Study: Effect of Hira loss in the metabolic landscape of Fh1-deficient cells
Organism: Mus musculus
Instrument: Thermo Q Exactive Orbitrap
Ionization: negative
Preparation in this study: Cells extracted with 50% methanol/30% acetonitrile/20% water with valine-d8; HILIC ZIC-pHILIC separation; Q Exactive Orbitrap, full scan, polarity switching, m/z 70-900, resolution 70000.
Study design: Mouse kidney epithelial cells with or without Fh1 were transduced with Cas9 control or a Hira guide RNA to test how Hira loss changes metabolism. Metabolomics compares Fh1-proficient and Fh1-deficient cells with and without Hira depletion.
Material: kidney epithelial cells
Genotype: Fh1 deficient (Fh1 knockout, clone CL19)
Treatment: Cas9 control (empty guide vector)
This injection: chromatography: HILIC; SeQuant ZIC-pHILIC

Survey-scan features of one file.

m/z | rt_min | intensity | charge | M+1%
339.201 | 1.29 | 5.8e5 | 1 | 19
772.530 | 1.29 | 5.6e5 | - | -
534.491 | 1.29 | 4.5e5 | 1 | 48
433.142 | 1.29 | 2.6e5 | - | -
337.206 | 1.29 | 1.9e5 | - | -
465.290 | 1.29 | 1.4e5 | - | -
397.227 | 1.29 | 1.3e5 | - | -
864.540 | 1.29 | 1.1e5 | - | -
339.328 | 1.29 | 9.9e4 | - | -
535.523 | 1.29 | 9.9e4 | - | -
696.498 | 1.29 | 9.3e4 | - | -
409.312 | 1.29 | 9.1e4 | - | -
805.493 | 1.29 | 7.2e4 | - | -
750.547 | 1.31 | 6.5e5 | 1 | 39
309.174 | 1.31 | 6.1e5 | - | -
297.154 | 1.31 | 5.3e5 | - | -
714.510 | 1.31 | 4.7e5 | 1 | 39
736.494 | 1.31 | 3.8e5 | 1 | 56
536.507 | 1.31 | 3.5e5 | 1 | 54
599.360 | 1.31 | 3.3e5 | 1 | 39
329.249 | 1.31 | 3.2e5 | - | -
353.201 | 1.31 | 3.1e5 | - | -
894.589 | 1.31 | 2.4e5 | - | -
892.573 | 1.31 | 2.1e5 | 1 | 52
698.559 | 1.31 | 2.1e5 | 1 | 38
344.245 | 1.31 | 1.6e5 | - | -
309.281 | 1.31 | 1.5e5 | - | -
273.630 | 1.31 | 1.4e5 | - | -
827.563 | 1.31 | 1.4e5 | - | -
285.223 | 1.31 | 1.3e5 | - | -
850.562 | 1.31 | 1.3e5 | - | -
275.169 | 1.31 | 1.2e5 | - | -
301.218 | 1.31 | 1.1e5 | - | -
508.475 | 1.31 | 1.1e5 | - | -
644.601 | 1.31 | 1.0e5 | - | -
701.534 | 1.31 | 1.0e5 | - | -
381.232 | 1.31 | 1.0e5 | - | -
358.243 | 1.31 | 9.8e4 | - | -
321.211 | 1.31 | 9.2e4 | - | -
305.216 | 1.31 | 8.0e4 | - | -
80.282 | 1.31 | 7.8e4 | - | -
868.573 | 1.33 | 8.5e5 | - | -
842.557 | 1.33 | 8.2e5 | 1 | 46
327.234 | 1.33 | 5.5e5 | 1 | 22
866.557 | 1.33 | 5.4e5 | 1 | 48
303.234 | 1.33 | 5.1e5 | - | -
213.056 | 1.33 | 4.8e5 | - | -
840.541 | 1.33 | 4.6e5 | 1 | 48
326.235 | 1.33 | 4.6e5 | - | -
742.541 | 1.33 | 3.0e5 | 1 | 59
305.249 | 1.33 | 2.8e5 | - | -
297.244 | 1.33 | 2.1e5 | - | -
435.959 | 1.33 | 2.0e5 | - | -
355.286 | 1.33 | 2.0e5 | - | -
291.201 | 1.33 | 1.7e5 | - | -
688.494 | 1.33 | 1.7e5 | - | -
712.494 | 1.33 | 1.4e5 | - | -
307.158 | 1.33 | 1.1e5 | - | -
880.608 | 1.33 | 1.0e5 | - | -
844.573 | 1.35 | 7.0e5 | 1 | 52
816.542 | 1.35 | 6.2e5 | 1 | 40
870.589 | 1.35 | 5.9e5 | - | -
776.547 | 1.35 | 3.6e5 | 1 | 57
269.132 | 1.35 | 3.2e5 | 1 | 30
804.541 | 1.35 | 2.6e5 | 1 | 48
342.229 | 1.35 | 2.5e5 | - | -
802.560 | 1.35 | 2.3e5 | 1 | 51
830.593 | 1.35 | 2.2e5 | - | -
726.545 | 1.35 | 2.1e5 | 1 | 40
312.077 | 1.35 | 2.0e5 | - | -
299.260 | 1.35 | 1.8e5 | - | -
241.218 | 1.35 | 1.7e5 | - | -
269.249 | 1.35 | 1.6e5 | - | -
896.603 | 1.35 | 1.5e5 | - | -
309.223 | 1.35 | 1.4e5 | - | -
509.290 | 1.35 | 1.3e5 | - | -
79.956 | 1.35 | 1.1e5 | - | -
449.137 | 1.35 | 1.0e5 | - | -
555.274 | 1.35 | 1.0e5 | - | -
313.239 | 1.35 | 1.0e5 | - | -
327.255 | 1.35 | 9.4e4 | - | -
291.161 | 1.35 | 7.4e4 | - | -
277.145 | 1.37 | 5.5e5 | - | -
804.578 | 1.37 | 5.3e5 | 1 | 39
227.202 | 1.37 | 5.0e5 | 1 | 15
828.577 | 1.37 | 4.2e5 | 1 | 43
806.557 | 1.37 | 3.6e5 | 1 | 53
854.593 | 1.37 | 3.6e5 | 1 | 53
279.234 | 1.37 | 3.3e5 | - | -
852.577 | 1.37 | 3.3e5 | 1 | 49
826.562 | 1.37 | 3.1e5 | - | -
716.526 | 1.37 | 2.6e5 | 1 | 44
832.572 | 1.37 | 2.5e5 | - | -
700.530 | 1.37 | 2.4e5 | - | -
209.086 | 1.37 | 2.3e5 | - | -
725.535 | 1.37 | 2.3e5 | - | -
379.156 | 1.37 | 2.0e5 | - | -
271.229 | 1.37 | 1.9e5 | - | -
778.526 | 1.37 | 1.9e5 | 1 | 52
357.150 | 1.37 | 1.8e5 | - | -
698.515 | 1.37 | 1.8e5 | - | -
814.526 | 1.37 | 1.8e5 | - | -
768.552 | 1.37 | 1.7e5 | - | -
363.161 | 1.37 | 1.6e5 | - | -
88.063 | 1.37 | 1.5e5 | - | -
280.953 | 1.37 | 1.4e5 | - | -
895.592 | 1.37 | 1.4e5 | - | -
645.452 | 1.37 | 1.4e5 | - | -
878.593 | 1.37 | 1.3e5 | - | -
672.499 | 1.37 | 1.2e5 | - | -
91.178 | 1.37 | 1.2e5 | - | -
90.954 | 1.37 | 1.1e5 | - | -
247.171 | 1.37 | 1.0e5 | - | -
311.224 | 1.37 | 9.8e4 | - | -
307.265 | 1.37 | 9.4e4 | - | -
225.187 | 1.37 | 9.3e4 | - | -
780.539 | 1.37 | 8.2e4 | - | -
404.151 | 1.39 | 4.3e5 | 1 | 26
869.577 | 1.39 | 3.7e5 | - | -
349.145 | 1.39 | 3.6e5 | - | -
239.130 | 1.39 | 2.0e5 | - | -
269.213 | 1.39 | 1.8e5 | - | -
221.155 | 1.39 | 1.7e5 | - | -
236.106 | 1.39 | 1.6e5 | - | -
279.162 | 1.39 | 1.6e5 | - | -
238.073 | 1.39 | 1.4e5 | - | -
686.479 | 1.39 | 1.2e5 | - | -
267.234 | 1.39 | 1.1e5 | - | -
310.177 | 1.39 | 1.0e5 | - | -
374.141 | 1.39 | 1.0e5 | - | -
616.473 | 1.39 | 8.9e4 | - | -
343.323 | 1.39 | 8.0e4 | - | -
389.328 | 1.41 | 3.0e5 | 1 | 29
421.242 | 1.41 | 2.7e5 | - | -
871.592 | 1.41 | 2.3e5 | - | -
295.134 | 1.41 | 1.8e5 | - | -
807.596 | 1.41 | 1.6e5 | - | -
736.531 | 1.41 | 1.4e5 | - | -
552.275 | 1.41 | 1.3e5 | - | -
315.255 | 1.41 | 1.2e5 | - | -
524.301 | 1.41 | 1.1e5 | - | -
244.138 | 1.41 | 1.0e5 | - | -
313.276 | 1.41 | 8.9e4 | - | -
365.140 | 1.43 | 9.7e5 | 1 | 21
597.306 | 1.43 | 6.1e5 | 1 | 22
778.562 | 1.43 | 5.9e5 | - | -
431.222 | 1.43 | 5.6e5 | 1 | 23
315.291 | 1.43 | 5.1e5 | 1 | 20
269.140 | 1.43 | 4.3e5 | - | -
599.322 | 1.43 | 3.6e5 | 1 | 44
341.307 | 1.43 | 3.5e5 | 1 | 21
621.306 | 1.43 | 3.1e5 | 1 | 35
619.290 | 1.43 | 2.4e5 | 1 | 39
872.603 | 1.43 | 2.3e5 | - | -
522.285 | 1.43 | 2.3e5 | - | -
211.134 | 1.43 | 2.3e5 | - | -
135.067 | 1.43 | 2.1e5 | - | -
528.275 | 1.43 | 1.8e5 | - | -
411.240 | 1.43 | 1.7e5 | - | -
671.468 | 1.43 | 1.6e5 | - | -
415.344 | 1.43 | 1.5e5 | - | -
98.813 | 1.43 | 1.5e5 | - | -
833.576 | 1.43 | 1.5e5 | - | -
834.587 | 1.43 | 1.4e5 | - | -
430.085 | 1.43 | 1.2e5 | - | -
180.840 | 1.43 | 1.2e5 | - | -
298.073 | 1.43 | 1.1e5 | - | -
831.596 | 1.43 | 1.0e5 | - | -
427.234 | 1.43 | 9.4e4 | - | -
529.131 | 1.43 | 8.7e4 | - | -
353.050 | 1.45 | 8.0e5 | 1 | 22
393.229 | 1.45 | 7.2e5 | 1 | 24
343.171 | 1.45 | 6.2e5 | 1 | 31
458.241 | 1.45 | 5.9e5 | 1 | 28
253.145 | 1.45 | 5.1e5 | - | -
209.095 | 1.45 | 3.8e5 | - | -
351.219 | 1.45 | 1.4e5 | - | -
801.579 | 1.45 | 1.2e5 | - | -
178.844 | 1.45 | 1.2e5 | - | -
494.254 | 1.45 | 1.1e5 | - | -
130.096 | 1.45 | 1.1e5 | - | -
209.155 | 1.45 | 1.0e5 | - | -
874.618 | 1.45 | 1.0e5 | - | -
409.224 | 1.45 | 1.0e5 | - | -
673.482 | 1.45 | 1.0e5 | - | -
329.234 | 1.45 | 7.8e4 | - | -
435.253 | 1.45 | 7.1e4 | - | -
761.548 | 1.47 | 2.8e5 | 1 | 47
478.295 | 1.47 | 2.1e5 | - | -
452.279 | 1.47 | 1.6e5 | - | -
571.291 | 1.47 | 1.6e5 | - | -
569.275 | 1.47 | 1.3e5 | - | -
125.900 | 1.47 | 1.2e5 | - | -
856.607 | 1.47 | 1.2e5 | - | -
498.291 | 1.47 | 1.1e5 | - | -
808.565 | 1.47 | 8.3e4 | - | -
492.348 | 1.47 | 8.0e4 | - | -
359.166 | 1.47 | 7.5e4 | - | -
381.204 | 1.48 | 9.2e5 | 1 | 22
205.160 | 1.48 | 6.6e5 | 1 | 16
